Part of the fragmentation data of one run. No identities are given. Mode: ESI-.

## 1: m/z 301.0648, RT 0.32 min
41.997;122
59.013;544
61.987;1000
79.957;825
80.969;86
81.952;92
114.924;135
116.923;248
134.987;340
220.890;195
223.150;76
241.151;116
248.968;112
254.957;914

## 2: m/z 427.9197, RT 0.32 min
61.987;1000
79.957;666
96.958;666
114.934;333
121.941;333
146.959;333
232.921;666
239.979;333
255.215;333
257.939;666
280.957;666
300.059;333
339.207;333
372.934;666

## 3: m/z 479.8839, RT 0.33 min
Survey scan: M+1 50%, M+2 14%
61.991;500
96.961;1000
114.923;500
116.922;500
119.945;500
124.010;1000
146.965;1000
156.944;500
172.955;500
270.956;500
343.031;500
355.819;500
355.919;500
424.900;1000

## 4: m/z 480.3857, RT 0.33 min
61.990;500
116.973;500
146.957;500
248.977;500
254.976;500
257.940;1000
293.167;500
304.098;428
312.174;500
315.051;428
316.844;428
318.876;500
322.159;428
325.188;500

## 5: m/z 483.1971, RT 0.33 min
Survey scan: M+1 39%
59.016;250
61.989;250
79.956;1000
96.959;250
126.903;500
139.077;250
146.963;500
248.984;250
255.229;750
259.934;250
297.149;500
339.193;750
364.046;500
465.282;500

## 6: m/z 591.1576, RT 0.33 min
61.987;500
146.962;1000
255.243;500
420.834;500
469.197;500
483.134;500
485.151;500
506.139;500
511.166;500
528.852;500
529.149;500
531.171;500
533.168;500
546.821;500

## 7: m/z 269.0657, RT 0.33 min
57.039;151
59.013;177
59.988;151
61.988;353
65.998;151
78.989;151
79.955;1000
81.954;177
82.975;151
84.018;151
90.933;151
93.030;151
95.056;177
99.021;177

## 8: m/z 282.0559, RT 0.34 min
79.956;1000
237.996;59

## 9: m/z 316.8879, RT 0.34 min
59.018;129
61.987;905
79.957;1000
80.916;258
95.954;129
96.963;129
116.931;129
146.967;644
225.010;258
279.902;386
281.901;258
292.903;258
297.151;515
299.043;258

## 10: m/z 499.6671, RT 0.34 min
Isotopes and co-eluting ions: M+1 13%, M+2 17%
61.990;63
98.058;54
131.986;54
145.051;54
146.960;63
176.041;54
183.015;126
194.039;54
198.128;54
199.108;54
205.081;54
325.176;1000
419.791;126
439.333;63

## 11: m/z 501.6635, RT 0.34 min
42.001;428
60.994;428
61.985;1000
86.022;428
96.956;428
119.948;500
126.905;500
146.958;500
161.006;428
221.081;428
238.964;428
262.059;428
439.342;500
465.252;500

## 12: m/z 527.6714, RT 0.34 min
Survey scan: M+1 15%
377.661;41
407.655;88
437.659;1000

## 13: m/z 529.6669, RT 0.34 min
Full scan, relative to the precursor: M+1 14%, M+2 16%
61.988;128
79.956;128
146.969;128
256.128;128
319.685;128
335.679;256
349.661;256
351.651;256
379.652;1000
410.463;128
425.949;128
438.291;384
468.178;256
470.663;128

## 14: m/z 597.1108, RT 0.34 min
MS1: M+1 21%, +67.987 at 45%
88.003;171
92.926;171
94.919;171
146.965;171
183.079;171
204.914;200
207.087;171
212.983;171
230.983;171
261.055;200
498.872;200
517.131;1000
517.291;200
561.053;200

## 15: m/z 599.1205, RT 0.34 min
61.988;146
78.916;146
94.920;146
106.987;146
114.926;146
146.963;146
159.014;146
182.067;146
517.112;170
519.127;1000
519.319;170
561.027;170
563.019;170
597.098;170

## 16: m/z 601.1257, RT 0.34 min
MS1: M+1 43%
59.973;171
138.025;171
141.140;171
146.963;200
155.903;171
167.028;171
171.136;171
218.093;171
336.836;200
519.117;400
521.133;1000
565.055;200
599.012;200
599.311;200

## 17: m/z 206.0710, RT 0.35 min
61.987;127
79.957;1000
80.963;44
136.009;33

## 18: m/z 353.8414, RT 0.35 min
61.989;81
79.019;81
79.959;41
80.918;41
95.010;122
96.959;41
109.013;41
111.008;41
116.929;41
123.009;278
153.006;203
183.009;203
273.864;1000
273.966;81

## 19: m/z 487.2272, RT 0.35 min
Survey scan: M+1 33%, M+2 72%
61.988;41
63.000;35
79.959;232
80.970;81
146.969;81
262.936;41
273.848;41
371.270;41
406.926;41
407.235;41
413.223;41
415.257;162
443.224;41
451.222;1000

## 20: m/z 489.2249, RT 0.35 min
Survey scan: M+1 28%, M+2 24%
61.985;28
79.957;186
80.970;28
81.954;57
146.963;28
207.073;28
235.098;28
283.106;1000
283.253;28
408.961;28
415.254;113
451.216;334
453.230;315
487.208;256

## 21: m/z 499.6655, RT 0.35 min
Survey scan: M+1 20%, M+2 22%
61.987;165
79.959;165
80.916;142
217.046;165
283.111;496
355.191;331
356.190;331
415.251;496
421.321;165
439.319;331
439.658;331
451.210;165
453.239;331
489.248;1000

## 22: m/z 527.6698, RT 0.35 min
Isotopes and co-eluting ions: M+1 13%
42.998;286
59.011;286
61.990;333
78.916;286
92.926;286
121.982;286
123.042;286
124.004;286
146.960;333
403.791;333
407.655;1000
447.875;333
466.164;333
467.303;333

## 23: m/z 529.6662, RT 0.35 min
319.672;500
349.664;1000
381.650;1000
438.285;1000
439.946;500
440.279;428
440.869;428
441.776;428
442.680;428
442.976;500
443.967;428
449.820;500
467.330;500
469.755;500

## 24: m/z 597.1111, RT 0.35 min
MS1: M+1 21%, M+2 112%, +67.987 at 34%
119.941;428
126.901;428
146.962;500
293.088;500
295.071;500
313.036;428
315.013;428
340.016;428
341.152;500
439.655;1000
516.815;500
517.118;1000
517.284;500
561.007;500

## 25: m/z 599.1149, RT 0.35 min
126.908;800
146.950;200
159.065;171
285.832;171
300.046;171
309.278;171
311.162;171
315.053;171
355.193;200
518.801;200
519.137;1000
527.027;200
563.022;200
597.400;200

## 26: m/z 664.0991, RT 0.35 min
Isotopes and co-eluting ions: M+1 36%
61.988;857
128.042;857
169.034;857
203.926;857
218.058;857
220.146;857
227.201;857
246.004;857
273.109;857
486.222;1000
599.012;1000
599.122;1000
599.353;1000
626.175;1000

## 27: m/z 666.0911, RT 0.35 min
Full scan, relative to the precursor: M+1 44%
92.925;250
358.980;250
586.265;250
664.063;1000

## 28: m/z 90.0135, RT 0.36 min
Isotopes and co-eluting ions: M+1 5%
43.020;428
59.989;428
64.009;1000

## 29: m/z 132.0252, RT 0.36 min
40.022;59
42.000;69
44.999;59
50.007;138
59.013;69
61.992;59
64.006;1000
65.014;536
65.998;69
77.012;69
90.011;138
91.999;69
99.926;344
100.928;69

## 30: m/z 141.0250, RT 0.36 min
41.005;21
42.000;21
44.998;106
59.014;1000
67.016;21
68.995;21
78.920;21
79.956;337
89.015;43
94.979;43
96.966;21
110.937;21
114.009;106

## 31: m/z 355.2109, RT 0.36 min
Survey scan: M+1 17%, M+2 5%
79.957;122
199.005;1000
275.238;116

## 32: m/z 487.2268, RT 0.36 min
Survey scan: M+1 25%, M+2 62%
79.960;490
80.964;327
96.954;163
330.764;163
331.127;163
336.929;163
342.168;163
349.138;163
373.116;163
374.937;163
382.914;490
407.085;163
415.260;327
451.230;1000

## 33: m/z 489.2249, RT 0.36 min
79.960;26
282.248;26
283.108;1000
409.012;26
415.246;26
451.227;89
453.224;39
487.192;52

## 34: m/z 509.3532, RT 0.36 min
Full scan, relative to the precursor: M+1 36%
79.955;577
80.967;144
126.903;289
243.068;144
283.108;1000
283.269;144
288.351;144
355.199;144
409.109;144
424.185;144
429.026;144
429.151;144
435.161;144
489.189;577

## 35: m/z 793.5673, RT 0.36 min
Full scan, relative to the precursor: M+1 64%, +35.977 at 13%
61.987;49
126.976;49
163.083;49
214.028;49
226.025;49
231.274;49
240.997;49
284.323;49
285.008;49
313.043;49
341.170;57
432.909;57
509.328;1000
693.110;115

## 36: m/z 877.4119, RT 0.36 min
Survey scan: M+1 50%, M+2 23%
79.960;71
96.957;1000
253.141;71
279.155;71
319.180;71
359.105;71
399.125;36
443.147;71
457.145;107
469.152;36
503.162;71
793.333;36
793.523;457
797.570;71

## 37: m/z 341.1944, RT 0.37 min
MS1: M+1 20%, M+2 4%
79.955;178
199.007;1000
200.012;302
213.016;107
228.045;142
261.064;177
261.220;178
327.163;441

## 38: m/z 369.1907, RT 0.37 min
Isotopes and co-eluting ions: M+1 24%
79.957;55
96.957;37
163.076;37
199.005;463
200.010;55
212.989;37
214.999;37
224.176;37
285.089;37
288.010;37
289.048;73
299.092;73
327.125;92
341.175;1000

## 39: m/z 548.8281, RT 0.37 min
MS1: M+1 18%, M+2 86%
396.891;22
466.841;56
468.844;1000

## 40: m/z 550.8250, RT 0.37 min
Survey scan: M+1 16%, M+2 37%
398.878;22
468.838;108
470.833;1000

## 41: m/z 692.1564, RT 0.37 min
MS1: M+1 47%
79.954;140
293.187;327
361.926;140
364.038;140
370.134;140
376.078;140
381.277;140
383.938;140
470.833;1000
516.278;140
519.957;140
551.293;163
648.143;163
689.939;163

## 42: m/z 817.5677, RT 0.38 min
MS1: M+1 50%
79.957;104
96.952;104
105.053;89
255.229;89
284.005;89
287.028;89
291.025;89
319.230;89
322.182;89
328.865;89
539.302;104
541.318;104
692.130;1000
692.396;104

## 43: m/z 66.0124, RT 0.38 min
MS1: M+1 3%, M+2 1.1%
40.007;40
42.002;12
66.009;1000

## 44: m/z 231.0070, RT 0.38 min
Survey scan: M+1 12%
61.989;46
66.013;46
79.959;134
80.967;69
92.026;115
107.013;46
108.020;92
110.973;46
125.029;46
136.018;115
149.058;46
151.041;1000
167.032;217
187.977;148

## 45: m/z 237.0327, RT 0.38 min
41.996;43
59.015;43
79.959;114
80.972;43
87.045;43
96.957;155
105.035;65
107.016;65
116.051;43
121.030;108
149.023;307
151.034;43
155.029;43
157.063;1000

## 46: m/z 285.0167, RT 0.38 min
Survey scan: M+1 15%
59.013;188
61.989;44
173.027;43
185.024;30
201.018;198
213.018;196
225.160;54
229.008;25
238.966;27
257.008;1000

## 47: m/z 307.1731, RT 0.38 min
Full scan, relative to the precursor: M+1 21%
79.956;260
80.963;209
96.959;1000
149.017;21
199.077;21
209.098;51
212.083;21
213.022;21
227.104;382
257.004;121

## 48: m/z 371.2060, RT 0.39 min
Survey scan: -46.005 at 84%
59.018;331
61.993;331
79.957;442
96.960;442
167.035;221
199.009;626
215.003;553
243.037;221
265.146;221
273.048;221
277.134;331
291.229;442
353.144;331
357.177;1000

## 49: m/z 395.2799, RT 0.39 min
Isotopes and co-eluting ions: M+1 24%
59.014;103
61.989;103
79.955;155
96.957;351
253.103;103
265.139;103
266.154;103
267.108;206
294.174;155
294.914;103
295.180;103
315.068;258
337.203;293
371.184;1000

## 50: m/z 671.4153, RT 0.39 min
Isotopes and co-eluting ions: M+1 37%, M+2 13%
671.380;1000

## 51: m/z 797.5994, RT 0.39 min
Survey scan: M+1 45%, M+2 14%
541.321;49
671.377;1000

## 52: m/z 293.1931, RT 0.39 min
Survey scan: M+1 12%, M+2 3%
79.956;20
96.960;1000

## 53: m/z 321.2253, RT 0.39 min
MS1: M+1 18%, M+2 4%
96.960;657
293.177;1000

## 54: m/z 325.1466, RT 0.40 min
59.015;378
79.959;98
83.013;142
96.961;79
112.015;79
170.004;79
183.011;1000
184.018;137
265.105;355
321.214;249

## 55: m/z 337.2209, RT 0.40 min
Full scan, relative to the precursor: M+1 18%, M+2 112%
59.014;40
79.960;67
96.959;1000
122.976;40
183.011;54
214.034;27
227.068;27
249.841;27
255.234;67
257.112;27
265.114;40
325.181;805

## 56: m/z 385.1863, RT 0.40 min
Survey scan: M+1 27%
59.014;41
78.920;81
79.955;203
80.967;81
96.961;271
126.903;122
199.001;203
200.010;81
215.006;81
243.031;81
265.139;122
305.079;81
337.205;1000
341.142;81

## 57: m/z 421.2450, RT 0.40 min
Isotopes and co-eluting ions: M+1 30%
79.955;85
80.966;1000
126.905;57
229.010;57
242.011;57
255.998;57
257.006;85
269.009;142
293.177;606
295.999;85
309.172;85
339.203;114
385.170;85
403.037;85

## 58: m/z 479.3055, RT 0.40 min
80.967;203
96.959;1000
210.994;102
241.004;51
251.030;51
265.151;102
276.795;51
293.172;102
311.167;102
329.092;51
335.152;51
337.195;51
339.190;51
421.229;102

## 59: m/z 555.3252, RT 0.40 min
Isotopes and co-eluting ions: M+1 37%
79.955;1000
96.957;333
146.963;333
211.883;333
265.144;333
267.127;333
311.149;333
354.127;333
369.126;333
382.900;333
395.858;333
397.165;333
475.342;667
528.913;667

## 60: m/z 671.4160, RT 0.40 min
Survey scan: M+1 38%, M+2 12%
96.959;253
441.675;169
555.306;1000
669.314;422

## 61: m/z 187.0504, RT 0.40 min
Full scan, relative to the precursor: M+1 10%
43.001;229
46.996;85
71.011;30
79.957;40
107.050;50
114.023;20
115.023;1000
126.904;40
187.047;163

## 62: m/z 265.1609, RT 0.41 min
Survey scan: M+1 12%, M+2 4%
79.956;24
96.960;1000

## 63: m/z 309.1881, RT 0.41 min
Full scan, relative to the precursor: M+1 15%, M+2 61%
79.955;67
96.959;1000
98.953;100
122.973;37
179.102;21
265.144;230

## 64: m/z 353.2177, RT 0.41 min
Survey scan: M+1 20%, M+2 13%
79.957;84
96.960;1000
122.975;50
126.903;316
183.011;214
309.172;145

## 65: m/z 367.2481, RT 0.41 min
79.957;23
96.959;66
126.906;38
183.011;38
287.099;23
353.210;1000

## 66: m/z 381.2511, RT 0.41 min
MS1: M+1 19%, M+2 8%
96.959;129
126.905;1000
227.204;23
301.093;23
367.225;38

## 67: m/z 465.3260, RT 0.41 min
96.961;800
126.906;400
229.014;600
241.002;600
256.000;800
257.011;800
258.010;400
269.011;1000
295.999;800
323.063;400
339.203;400
340.198;600
386.028;1000
403.023;800

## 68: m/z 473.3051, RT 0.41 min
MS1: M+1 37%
126.901;698
241.000;279
339.190;558
373.312;279
401.304;279
411.283;279
429.300;419
465.297;1000

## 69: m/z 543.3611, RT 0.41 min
80.968;41
96.963;41
241.004;122
325.150;41
339.208;81
340.205;81
343.286;41
367.309;81
411.335;41
457.245;41
463.341;41
473.102;41
473.282;1000
541.645;81

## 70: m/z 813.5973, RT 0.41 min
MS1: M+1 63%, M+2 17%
543.160;348
543.334;1000
811.025;348

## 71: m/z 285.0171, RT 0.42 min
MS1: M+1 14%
59.014;171
61.990;25
173.021;53
185.021;37
201.022;160
213.017;295
225.161;25
229.015;25
257.007;1000

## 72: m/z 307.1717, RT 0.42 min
79.955;81
96.959;1000
227.110;31
257.008;47

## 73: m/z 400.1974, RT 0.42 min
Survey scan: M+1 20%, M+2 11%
170.004;116
183.011;1000
184.016;125
197.026;217
198.033;155
211.045;82
225.061;77
239.071;150
283.096;97
297.122;143
307.164;124
311.124;234
325.143;238
337.182;146

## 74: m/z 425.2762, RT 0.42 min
96.960;267
183.009;157
184.022;78
239.075;78
253.094;78
275.058;78
297.112;118
311.129;118
325.181;328
337.185;78
339.203;157
340.195;1000
341.199;671
361.143;157

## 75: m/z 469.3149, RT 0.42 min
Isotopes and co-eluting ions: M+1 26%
96.960;22
241.006;22
325.181;205
339.203;22
340.200;37
341.201;63
369.315;1000
381.310;247
397.300;46
425.300;59
441.297;121

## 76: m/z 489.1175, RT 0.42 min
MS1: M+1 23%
96.963;105
126.905;1000
241.006;105
265.034;52
283.094;52
325.186;105
339.193;763
369.315;354
371.289;79
381.315;242
397.300;79
425.311;79
441.294;79
469.280;602

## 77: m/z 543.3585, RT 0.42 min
80.964;98
96.961;195
126.894;98
241.002;1000
301.093;98
325.188;195
339.203;489
341.191;98
463.135;98
469.264;98
481.224;98
489.009;98
489.117;98
489.279;293

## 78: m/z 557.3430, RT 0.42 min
79.959;400
80.962;200
96.959;200
241.002;800
243.035;400
311.174;200
315.096;200
325.178;400
326.170;200
327.140;200
339.187;1000
543.170;400
543.327;800
555.614;400

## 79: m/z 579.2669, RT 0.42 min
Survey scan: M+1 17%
79.957;65
96.957;33
126.901;1000
163.062;33
241.004;98
267.993;33
276.047;33
339.190;216
353.178;65
482.211;65
499.211;65
557.172;65
557.318;493
562.156;131

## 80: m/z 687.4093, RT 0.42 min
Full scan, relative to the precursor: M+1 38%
126.903;23
241.013;23
309.177;46
311.144;23
324.145;23
325.183;1000
338.132;23
339.195;842
353.210;23
357.127;23
482.205;23
559.317;23
579.297;209

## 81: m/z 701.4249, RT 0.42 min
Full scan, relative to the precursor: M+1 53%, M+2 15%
325.183;43
339.198;1000
353.210;26
687.365;501

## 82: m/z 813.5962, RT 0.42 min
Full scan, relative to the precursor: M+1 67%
80.961;44
101.064;44
126.903;44
142.160;44
181.047;44
205.019;44
339.203;574
557.308;51
700.652;51
701.158;51
701.392;1000
701.962;51
810.989;51
811.297;51

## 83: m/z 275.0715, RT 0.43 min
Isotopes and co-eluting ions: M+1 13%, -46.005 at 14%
79.958;30
96.959;1000

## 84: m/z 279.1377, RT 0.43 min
78.916;540
79.959;47
80.916;553
89.003;31
96.959;1000
168.930;31
169.939;31
170.928;31
196.925;31
198.926;47
199.075;31
275.065;78

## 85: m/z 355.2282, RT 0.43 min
183.011;67
339.198;1000

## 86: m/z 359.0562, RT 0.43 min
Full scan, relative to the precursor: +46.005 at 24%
79.955;76
80.967;76
96.960;187
229.012;197
242.020;76
243.031;126
255.998;76
257.001;306
258.010;155
282.015;297
297.151;265
311.020;126
323.167;1000
355.199;134

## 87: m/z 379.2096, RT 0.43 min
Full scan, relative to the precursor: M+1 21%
59.014;107
61.985;107
79.957;214
80.970;107
96.961;214
183.005;107
225.158;107
283.274;321
297.153;536
299.082;428
311.167;321
323.167;428
339.200;1000
359.143;428

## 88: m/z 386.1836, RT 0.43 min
96.957;122
183.011;1000
184.016;162
197.026;473
211.039;122
225.057;203
239.068;122
255.070;122
261.863;122
269.083;122
283.099;122
297.115;162
305.919;366
311.129;162

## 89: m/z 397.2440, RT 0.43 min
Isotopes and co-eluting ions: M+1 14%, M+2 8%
61.991;21
79.960;21
80.963;21
83.050;21
96.960;370
98.956;21
122.976;21
183.015;62
184.020;41
213.018;21
269.087;41
312.171;62
313.160;62
339.200;1000

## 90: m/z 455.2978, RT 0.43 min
96.961;62
183.011;41
241.000;294
311.162;641
325.183;62
327.173;177
339.190;151
341.186;41
355.297;1000
367.295;204
383.299;62
397.218;375
411.297;62
427.293;83

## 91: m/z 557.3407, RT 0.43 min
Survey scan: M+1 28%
79.956;300
80.963;300
96.960;150
213.098;300
240.997;1000
243.028;150
311.171;450
312.159;300
325.176;300
327.186;300
339.193;300
355.286;450
367.282;300
555.581;450

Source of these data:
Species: Haliotis discus hannai
Acquired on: ABI Sciex 5600 TripleTOF
Study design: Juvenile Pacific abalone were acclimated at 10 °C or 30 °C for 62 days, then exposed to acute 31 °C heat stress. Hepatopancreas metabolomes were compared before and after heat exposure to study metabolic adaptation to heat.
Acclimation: 30 °C for 62 days
Method: negative ion mode, HILIC
Material: hepatopancreas
Treatment: 31 °C acute heat for 3 hours
Run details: heat exposure: group H exposure to 31°C for 3hours
Study: Metabolomics Adaptation of Juvenile Pacific Abalone Haliotis discus hannai to Heat Stress
Accession: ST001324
